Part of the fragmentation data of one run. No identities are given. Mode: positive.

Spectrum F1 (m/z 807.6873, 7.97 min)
184.072(2%) | 387.291(2%) | 388.293(2%) | 420.319(1%) | 618.616(1%) | 624.508(1%) | 624.560(1%) | 624.624(7%) | 666.600(1%) | 748.504(1%) | 748.618(20%) | 749.630(1%) | 805.107(1%) | 807.688(100%)

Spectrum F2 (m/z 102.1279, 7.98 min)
58.068(11%) | 60.048(35%) | 60.084(21%) | 72.082(2%) | 74.099(8%) | 102.130(100%)

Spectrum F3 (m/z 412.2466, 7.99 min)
83.089(6%) | 100.113(100%)

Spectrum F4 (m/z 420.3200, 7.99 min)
127.150(3%) | 162.940(32%) | 264.263(14%) | 294.992(22%) | 312.992(22%) | 313.008(53%) | 325.035(47%) | 325.051(15%) | 375.253(22%) | 385.318(22%) | 403.146(11%) | 403.224(6%) | 411.316(100%)

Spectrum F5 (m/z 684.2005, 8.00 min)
147.063(2%) | 207.032(4%) | 221.084(5%) | 266.998(3%) | 281.051(4%) | 295.101(2%) | 341.016(25%) | 355.069(12%) | 400.983(3%) | 415.035(1%) | 429.086(31%) | 445.123(1%) | 684.201(100%)

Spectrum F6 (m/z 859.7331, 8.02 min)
184.071(22%) | 799.101(7%) | 799.442(3%) | 799.493(5%) | 801.678(100%)

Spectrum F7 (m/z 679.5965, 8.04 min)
59.063(40%) | 263.250(2%) | 379.289(1%) | 380.283(1%) | 381.307(2%) | 382.307(3%) | 579.580(3%) | 580.582(2%) | 580.599(2%) | 580.627(1%) | 602.588(2%) | 603.589(4%) | 621.617(2%) | 679.600(100%)

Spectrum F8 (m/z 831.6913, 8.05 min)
184.073(14%) | 185.075(2%) | 650.637(2%) | 651.648(12%) | 668.653(4%) | 669.655(23%) | 744.587(1%) | 771.545(1%) | 772.493(1%) | 775.527(1%) | 788.557(2%) | 813.694(2%) | 824.668(2%) | 831.687(100%)

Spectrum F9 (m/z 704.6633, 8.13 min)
59.064(12%) | 100.112(1%) | 184.072(23%) | 185.075(4%) | 369.352(2%) | 589.561(1%) | 628.584(1%) | 646.623(1%) | 702.394(3%) | 704.662(100%)

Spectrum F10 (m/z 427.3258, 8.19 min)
100.113(8%) | 101.115(3%) | 104.111(3%) | 118.920(3%) | 136.932(3%) | 162.943(28%) | 222.022(14%) | 264.262(16%) | 295.206(2%) | 418.325(45%) | 427.329(100%)

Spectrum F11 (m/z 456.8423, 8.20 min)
162.948(27%) | 222.011(7%) | 418.318(53%) | 427.323(100%) | 436.321(20%) | 456.843(20%)

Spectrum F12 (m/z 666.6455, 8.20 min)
59.063(4%) | 252.266(2%) | 264.264(7%) | 282.277(5%) | 318.300(4%) | 337.275(5%) | 369.336(5%) | 369.355(3%) | 590.604(3%) | 630.600(4%) | 630.625(3%) | 631.557(12%) | 648.624(37%) | 666.639(100%)

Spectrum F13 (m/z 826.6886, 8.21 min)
184.073(39%) | 654.615(17%) | 778.608(34%) | 815.700(100%) | 816.700(4%)

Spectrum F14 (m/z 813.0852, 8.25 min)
184.075(18%) | 264.267(27%) | 282.278(4%) | 614.623(9%) | 632.636(46%) | 650.646(7%) | 794.687(100%)

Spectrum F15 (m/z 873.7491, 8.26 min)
184.073(18%) | 786.605(3%) | 815.699(100%) | 873.751(17%)

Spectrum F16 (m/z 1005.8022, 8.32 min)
282.279(52%) | 308.295(41%) | 583.508(20%) | 609.523(32%) | 722.510(9%) | 748.522(8%) | 988.772(100%) | 1005.788(51%)

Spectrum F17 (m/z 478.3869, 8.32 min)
88.077(33%) | 88.114(100%) | 427.314(3%) | 427.844(5%) | 460.189(18%)

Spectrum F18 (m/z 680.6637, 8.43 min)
59.064(15%) | 264.270(1%) | 369.350(1%) | 381.298(3%) | 495.271(2%) | 551.327(2%) | 581.596(2%) | 603.541(1%) | 604.602(4%) | 607.385(3%) | 622.609(1%) | 662.645(2%) | 663.455(12%) | 680.666(100%)

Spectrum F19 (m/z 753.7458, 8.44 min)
59.066(9%) | 88.115(3%) | 132.137(13%) | 282.283(6%) | 362.274(8%) | 570.527(4%) | 604.609(4%) | 612.539(18%) | 630.634(18%) | 636.627(50%) | 654.639(100%) | 666.627(10%) | 671.609(41%) | 753.745(28%)

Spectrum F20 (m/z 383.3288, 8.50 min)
84.080(2%) | 100.114(2%) | 323.188(3%) | 339.013(5%) | 341.180(6%) | 383.332(100%)

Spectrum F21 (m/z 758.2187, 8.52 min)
147.064(1%) | 184.070(2%) | 207.034(2%) | 221.085(2%) | 266.995(3%) | 281.050(14%) | 341.017(7%) | 355.067(6%) | 400.989(1%) | 415.036(4%) | 429.084(7%) | 503.102(11%) | 741.198(2%) | 758.218(100%)

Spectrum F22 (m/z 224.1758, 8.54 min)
78.958(6%) | 119.978(23%) | 122.072(16%) | 122.940(8%) | 123.052(31%) | 123.096(8%) | 123.964(32%) | 141.104(34%) | 163.966(100%) | 182.133(96%)

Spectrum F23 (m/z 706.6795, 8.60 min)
59.063(11%) | 184.073(7%) | 275.238(5%) | 333.282(13%) | 339.297(8%) | 367.341(2%) | 369.344(6%) | 385.346(44%) | 591.582(6%) | 607.599(3%) | 629.534(18%) | 671.566(14%) | 689.598(3%) | 706.674(100%)

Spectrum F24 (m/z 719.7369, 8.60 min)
88.110(17%) | 184.066(8%) | 184.083(6%) | 284.278(5%) | 338.274(6%) | 579.523(5%) | 604.557(20%) | 614.624(5%) | 618.622(97%) | 620.640(13%) | 620.654(20%) | 632.640(41%) | 659.609(16%) | 719.736(100%)

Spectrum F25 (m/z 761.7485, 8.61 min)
184.073(14%) | 264.270(9%) | 278.285(5%) | 626.625(7%) | 644.634(100%) | 662.641(28%) | 761.745(29%)

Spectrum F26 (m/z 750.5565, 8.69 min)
88.114(7%) | 101.121(1%) | 551.333(2%) | 607.376(1%) | 633.625(6%) | 633.650(3%) | 650.643(2%) | 651.615(5%) | 651.652(17%) | 663.437(1%) | 709.341(3%) | 709.359(2%) | 709.380(7%) | 750.551(100%)

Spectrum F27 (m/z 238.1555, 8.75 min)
98.975(15%) | 155.117(38%) | 196.141(100%) | 196.921(21%)

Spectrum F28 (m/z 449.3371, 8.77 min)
59.064(54%) | 236.103(2%) | 321.191(3%) | 323.163(6%) | 328.989(2%) | 329.016(3%) | 348.163(7%) | 350.340(7%) | 366.168(3%) | 366.216(7%) | 366.236(8%) | 389.008(3%) | 389.034(3%) | 449.338(100%)

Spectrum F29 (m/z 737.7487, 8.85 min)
88.113(25%) | 264.269(23%) | 282.279(3%) | 614.622(9%) | 632.633(100%) | 638.643(3%) | 650.644(35%) | 737.747(82%)

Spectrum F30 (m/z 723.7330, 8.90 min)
74.098(12%) | 88.114(3%) | 264.268(9%) | 282.276(3%) | 369.359(3%) | 607.378(2%) | 608.563(6%) | 614.612(4%) | 632.632(51%) | 636.658(4%) | 650.643(16%) | 663.456(3%) | 706.494(2%) | 723.733(100%)

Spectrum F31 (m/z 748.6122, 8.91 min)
184.072(3%) | 369.344(1%) | 432.349(16%) | 492.364(1%) | 631.601(1%) | 632.633(2%) | 640.568(1%) | 647.524(1%) | 648.453(2%) | 649.423(1%) | 649.464(12%) | 649.510(1%) | 730.576(4%) | 748.609(100%)

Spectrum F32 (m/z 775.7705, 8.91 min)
184.073(8%) | 264.270(5%) | 290.284(8%) | 292.300(5%) | 640.642(11%) | 658.647(100%) | 676.657(38%) | 715.458(13%)

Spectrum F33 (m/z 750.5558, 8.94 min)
709.379(100%) | 750.555(11%)

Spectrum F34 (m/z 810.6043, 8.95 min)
184.072(13%) | 627.528(1%) | 709.384(1%) | 711.378(5%) | 750.631(1%) | 751.521(1%) | 751.577(1%) | 810.596(100%)

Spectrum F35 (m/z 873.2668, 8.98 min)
59.064(8%) | 184.073(14%) | 575.499(2%) | 646.645(4%) | 646.669(2%) | 786.579(2%) | 786.611(9%) | 873.261(100%)

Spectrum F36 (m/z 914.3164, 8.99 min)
88.113(1%) | 100.111(11%) | 100.120(5%) | 184.079(3%) | 576.497(2%) | 597.494(4%) | 599.498(5%) | 686.653(4%) | 879.717(4%) | 914.323(100%)

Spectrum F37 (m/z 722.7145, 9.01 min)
59.063(12%) | 184.071(1%) | 423.351(1%) | 452.226(1%) | 579.537(1%) | 605.636(2%) | 607.567(2%) | 622.638(1%) | 623.651(7%) | 635.644(1%) | 646.639(3%) | 664.649(2%) | 704.690(2%) | 722.715(100%)

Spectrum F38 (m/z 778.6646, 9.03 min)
100.112(3%) | 193.016(2%) | 221.047(11%) | 461.287(3%) | 473.329(16%) | 489.325(2%) | 491.344(2%) | 661.667(3%) | 679.674(2%) | 725.610(6%) | 743.622(52%) | 761.632(6%) | 778.660(100%)

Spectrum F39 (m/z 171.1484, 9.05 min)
72.052(5%) | 84.085(5%) | 129.069(4%) | 129.106(20%) | 135.086(2%) | 171.148(100%)

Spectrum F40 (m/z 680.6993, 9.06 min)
59.064(5%) | 367.329(6%) | 369.351(16%) | 495.269(18%) | 551.327(20%) | 607.385(25%) | 644.668(3%) | 645.561(11%) | 662.669(15%) | 663.453(100%) | 663.685(3%) | 680.697(47%)

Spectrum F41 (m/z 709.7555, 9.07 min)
88.113(26%) | 264.268(22%) | 268.293(3%) | 282.279(3%) | 339.287(3%) | 604.638(6%) | 622.649(50%) | 628.634(10%) | 646.557(4%) | 646.647(100%) | 664.657(36%) | 709.747(89%)

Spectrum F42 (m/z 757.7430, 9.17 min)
83.087(4%) | 100.113(62%) | 337.242(2%) | 697.589(5%) | 757.742(100%)

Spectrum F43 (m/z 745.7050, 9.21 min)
88.077(26%) | 88.113(11%) | 184.073(1%) | 745.709(100%)

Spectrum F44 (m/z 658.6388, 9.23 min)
360.350(19%) | 640.628(100%) | 658.646(14%)

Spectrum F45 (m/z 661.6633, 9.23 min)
88.116(2%) | 264.268(12%) | 265.272(9%) | 283.275(6%) | 292.294(9%) | 293.213(4%) | 293.296(8%) | 311.323(2%) | 369.354(7%) | 562.356(2%) | 562.414(3%) | 643.638(18%) | 643.663(9%) | 661.667(100%)

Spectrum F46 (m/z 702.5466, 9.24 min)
184.067(9%) | 315.183(3%) | 334.211(4%) | 582.551(2%) | 684.538(4%) | 702.545(100%)

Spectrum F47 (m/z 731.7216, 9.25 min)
74.099(18%) | 88.112(5%) | 184.073(33%) | 264.269(6%) | 614.617(8%) | 671.592(7%) | 713.699(12%) | 731.726(100%)

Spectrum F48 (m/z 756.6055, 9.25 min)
100.112(3%) | 184.072(6%) | 337.243(11%) | 355.246(1%) | 365.127(2%) | 397.296(2%) | 416.305(1%) | 636.510(1%) | 696.581(24%) | 756.602(100%)

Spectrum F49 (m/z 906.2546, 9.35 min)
147.066(1%) | 207.033(1%) | 221.083(4%) | 266.996(1%) | 281.051(4%) | 295.107(2%) | 326.969(1%) | 341.019(5%) | 355.070(14%) | 400.995(1%) | 429.091(19%) | 503.101(2%) | 889.228(1%) | 906.259(100%)

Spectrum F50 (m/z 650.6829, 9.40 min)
264.268(5%) | 268.304(3%) | 282.282(2%) | 282.317(17%) | 286.314(1%) | 296.330(6%) | 300.326(3%) | 368.395(5%) | 562.411(1%) | 563.391(5%) | 563.416(1%) | 632.665(30%) | 650.682(100%)

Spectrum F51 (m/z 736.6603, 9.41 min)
74.099(8%) | 179.002(15%) | 184.073(3%) | 431.285(27%) | 433.252(3%) | 447.272(4%) | 449.309(4%) | 611.252(3%) | 683.552(3%) | 683.569(9%) | 701.573(64%) | 719.569(4%) | 719.597(3%) | 736.655(100%)

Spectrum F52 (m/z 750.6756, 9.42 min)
88.078(2%) | 88.113(14%) | 151.075(1%) | 191.106(1%) | 295.227(1%) | 369.353(1%) | 451.373(1%) | 549.485(1%) | 651.658(1%) | 651.688(1%) | 750.664(100%)

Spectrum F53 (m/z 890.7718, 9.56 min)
545.456(2%) | 569.457(3%) | 571.473(3%) | 575.502(1%) | 577.519(11%) | 591.497(34%) | 595.472(2%) | 597.486(1%) | 603.534(12%) | 617.514(15%) | 873.749(10%) | 890.767(100%)

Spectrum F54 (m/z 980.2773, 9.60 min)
207.030(1%) | 221.085(4%) | 281.051(7%) | 295.101(2%) | 341.017(5%) | 355.067(7%) | 369.118(1%) | 415.041(1%) | 429.088(11%) | 503.107(10%) | 947.210(1%) | 963.243(1%) | 963.727(3%) | 980.276(100%)

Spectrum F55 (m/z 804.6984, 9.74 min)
504.515(4%) | 507.443(10%) | 509.457(7%) | 519.434(4%) | 522.526(36%) | 533.456(8%) | 540.535(18%) | 545.454(9%) | 547.471(9%) | 559.466(7%) | 561.484(5%) | 786.770(18%) | 787.686(4%) | 804.709(100%)

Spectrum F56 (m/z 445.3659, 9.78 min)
83.091(36%) | 139.074(58%) | 289.299(100%) | 341.016(90%) | 427.372(41%) | 428.296(61%) | 428.318(41%) | 429.083(61%)

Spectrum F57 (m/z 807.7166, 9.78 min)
59.063(7%) | 143.159(1%) | 184.071(22%) | 185.071(2%) | 624.524(3%) | 720.562(4%) | 747.507(3%) | 748.458(4%) | 748.487(6%) | 748.557(19%) | 772.654(2%) | 790.659(3%) | 807.718(100%)

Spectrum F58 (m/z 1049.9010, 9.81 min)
184.072(13%) | 587.598(1%) | 604.605(1%) | 612.610(1%) | 631.623(1%) | 767.639(3%) | 769.652(1%) | 793.640(1%) | 899.701(2%) | 899.728(1%) | 936.519(1%) | 996.652(2%) | 1031.907(25%) | 1049.899(100%)

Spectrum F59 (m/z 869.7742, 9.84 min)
547.474(34%) | 548.477(57%) | 571.472(33%) | 572.475(63%) | 573.489(38%) | 574.492(75%) | 575.504(45%) | 576.507(77%) | 595.474(25%) | 596.476(55%) | 597.487(20%) | 598.492(39%) | 600.504(22%) | 852.717(100%)

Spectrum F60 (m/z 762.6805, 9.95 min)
83.088(2%) | 100.113(14%) | 125.004(1%) | 184.074(14%) | 369.360(3%) | 495.255(1%) | 663.446(2%) | 744.745(1%) | 760.246(1%) | 762.672(100%)

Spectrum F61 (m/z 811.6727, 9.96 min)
184.072(19%) | 185.077(3%) | 808.979(1%) | 811.672(100%)

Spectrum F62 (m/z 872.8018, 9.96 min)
572.474(14%) | 573.484(39%) | 574.491(85%) | 575.495(100%) | 576.506(53%) | 577.510(54%) | 597.488(13%) | 598.491(45%) | 599.495(61%) | 600.506(39%) | 601.509(48%) | 603.524(8%) | 837.724(12%) | 855.734(88%)

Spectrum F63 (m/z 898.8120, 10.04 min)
261.221(5%) | 575.499(5%) | 576.506(5%) | 597.488(14%) | 598.492(49%) | 599.498(73%) | 600.507(68%) | 601.512(90%) | 602.523(73%) | 603.527(69%) | 624.506(5%) | 625.510(6%) | 863.738(13%) | 881.750(100%)

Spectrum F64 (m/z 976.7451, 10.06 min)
74.100(1%) | 100.114(3%) | 577.504(2%) | 652.402(2%) | 652.525(2%) | 825.723(1%) | 826.713(4%) | 851.682(2%) | 875.671(2%) | 891.666(10%) | 891.752(2%) | 911.486(3%) | 917.650(7%) | 976.747(100%)

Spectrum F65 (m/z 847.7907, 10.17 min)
547.473(9%) | 548.476(23%) | 549.488(24%) | 550.492(43%) | 551.504(26%) | 552.507(46%) | 573.488(48%) | 574.491(100%) | 575.503(25%) | 576.506(50%) | 578.521(10%) | 602.524(12%) | 604.538(10%) | 830.730(23%)

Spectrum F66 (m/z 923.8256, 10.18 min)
287.237(8%) | 339.289(11%) | 575.502(25%) | 576.506(41%) | 601.519(53%) | 602.523(100%) | 603.534(21%) | 604.539(37%) | 623.502(16%) | 624.508(45%) | 625.519(21%) | 626.520(44%) | 650.522(18%) | 906.763(65%)

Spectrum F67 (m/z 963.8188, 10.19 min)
59.064(5%) | 599.497(10%) | 601.521(3%) | 878.730(100%) | 878.785(4%) | 903.751(38%) | 905.756(27%) | 905.792(6%) | 946.809(5%) | 963.812(80%)

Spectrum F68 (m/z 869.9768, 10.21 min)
88.116(3%) | 113.097(6%) | 184.069(9%) | 197.074(20%) | 243.206(16%) | 250.249(16%) | 535.475(16%) | 537.494(24%) | 561.472(25%) | 561.491(66%) | 572.575(17%) | 575.508(100%) | 598.481(17%) | 770.739(19%)

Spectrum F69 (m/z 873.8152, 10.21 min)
261.222(10%) | 339.291(7%) | 573.488(43%) | 574.492(74%) | 575.503(61%) | 576.506(95%) | 577.520(52%) | 578.522(86%) | 599.503(56%) | 600.507(100%) | 601.519(21%) | 602.522(45%) | 838.738(14%) | 856.748(73%)

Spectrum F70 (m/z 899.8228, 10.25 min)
575.503(14%) | 576.507(24%) | 578.521(15%) | 598.489(16%) | 599.503(55%) | 600.506(100%) | 601.518(53%) | 602.521(95%) | 603.534(32%) | 604.537(68%) | 625.517(10%) | 626.522(27%) | 864.753(12%) | 882.762(84%)

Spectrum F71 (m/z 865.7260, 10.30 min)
59.064(1%) | 865.729(100%)

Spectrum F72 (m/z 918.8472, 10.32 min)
88.114(74%) | 612.888(7%) | 613.892(100%) | 614.896(26%)

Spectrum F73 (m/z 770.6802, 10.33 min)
100.112(21%) | 184.074(4%) | 341.173(1%) | 342.188(2%) | 770.682(100%)

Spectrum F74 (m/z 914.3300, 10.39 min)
608.859(4%) | 609.866(40%) | 610.873(45%) | 611.879(33%) | 612.885(19%) | 613.891(8%) | 914.327(100%)

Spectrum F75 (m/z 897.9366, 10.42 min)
576.501(44%) | 577.509(36%) | 591.547(23%) | 598.509(36%) | 598.596(90%) | 599.485(25%) | 599.520(27%) | 600.511(100%) | 600.612(36%) | 602.525(41%) | 617.638(23%) | 810.587(42%) | 880.733(44%) | 880.759(27%)

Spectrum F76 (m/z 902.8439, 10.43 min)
577.515(6%) | 578.521(11%) | 579.526(9%) | 600.506(20%) | 601.515(47%) | 602.522(76%) | 603.526(100%) | 604.538(61%) | 605.541(67%) | 607.555(6%) | 628.537(8%) | 629.539(14%) | 867.772(7%) | 885.782(46%)

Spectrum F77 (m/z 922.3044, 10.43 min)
599.504(1%) | 612.924(1%) | 615.894(1%) | 616.900(2%) | 621.469(1%) | 625.512(1%) | 633.851(1%) | 633.873(1%) | 634.862(1%) | 905.757(9%) | 922.302(100%)

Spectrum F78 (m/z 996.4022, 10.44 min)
88.078(3%) | 88.111(4%) | 100.114(7%) | 114.089(2%) | 996.405(100%)

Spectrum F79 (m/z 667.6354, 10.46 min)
369.352(24%) | 370.357(84%) | 371.359(100%) | 372.363(44%)

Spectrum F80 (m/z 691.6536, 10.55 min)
161.133(3%) | 369.353(79%) | 370.356(100%)

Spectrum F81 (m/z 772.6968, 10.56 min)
83.091(2%) | 100.112(30%) | 184.073(6%) | 772.688(100%)

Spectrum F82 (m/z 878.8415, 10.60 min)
575.504(3%) | 576.507(13%) | 577.516(40%) | 578.523(93%) | 579.527(100%) | 580.539(9%) | 581.542(10%) | 603.534(15%) | 604.539(54%) | 605.542(68%) | 861.783(6%)

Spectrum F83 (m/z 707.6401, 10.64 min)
59.063(40%) | 184.072(4%) | 369.353(5%) | 707.650(100%)

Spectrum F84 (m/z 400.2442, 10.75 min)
74.096(25%) | 88.078(27%) | 88.114(100%) | 220.923(4%) | 383.375(16%) | 400.241(6%)

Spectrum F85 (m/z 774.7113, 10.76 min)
100.115(32%) | 184.075(13%) | 185.077(2%) | 345.218(1%) | 346.214(5%) | 757.517(3%) | 774.702(100%)

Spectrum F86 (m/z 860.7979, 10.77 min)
537.520(33%) | 561.517(27%) | 561.542(11%) | 563.538(100%) | 565.553(40%) | 575.503(19%) | 577.512(33%) | 587.541(94%) | 589.541(26%) | 589.563(18%) | 601.511(29%) | 603.540(25%) | 759.565(9%) | 843.785(16%)

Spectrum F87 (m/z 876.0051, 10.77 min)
575.498(47%) | 576.504(85%) | 577.518(45%) | 578.519(78%) | 590.554(4%) | 601.516(49%) | 602.521(100%) | 602.646(3%) | 603.537(13%) | 604.543(10%) | 858.728(7%) | 858.767(13%) | 858.855(6%) | 858.877(4%)

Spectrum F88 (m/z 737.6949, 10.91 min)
88.077(2%) | 179.002(3%) | 367.337(1%) | 369.350(7%) | 381.352(2%) | 407.370(2%) | 432.287(4%) | 449.418(2%) | 529.490(1%) | 579.535(14%) | 677.517(2%) | 684.572(2%) | 702.580(12%) | 737.691(100%)

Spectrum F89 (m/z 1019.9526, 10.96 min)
369.352(38%) | 731.660(1%) | 737.688(3%) | 937.817(17%) | 1019.948(100%)

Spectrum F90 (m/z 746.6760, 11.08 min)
161.135(3%) | 184.074(10%) | 369.352(100%) | 729.517(5%) | 746.679(59%)

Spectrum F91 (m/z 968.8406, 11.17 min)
575.502(2%) | 601.522(1%) | 603.536(3%) | 669.597(13%) | 671.576(42%) | 695.602(1%) | 951.868(5%) | 968.853(100%)

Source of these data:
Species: Homo sapiens
Study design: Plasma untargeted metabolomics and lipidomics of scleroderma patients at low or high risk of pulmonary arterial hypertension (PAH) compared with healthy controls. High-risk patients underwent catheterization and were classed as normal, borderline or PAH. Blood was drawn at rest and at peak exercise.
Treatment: rest
Clinical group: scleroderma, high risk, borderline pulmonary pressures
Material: plasma
Method: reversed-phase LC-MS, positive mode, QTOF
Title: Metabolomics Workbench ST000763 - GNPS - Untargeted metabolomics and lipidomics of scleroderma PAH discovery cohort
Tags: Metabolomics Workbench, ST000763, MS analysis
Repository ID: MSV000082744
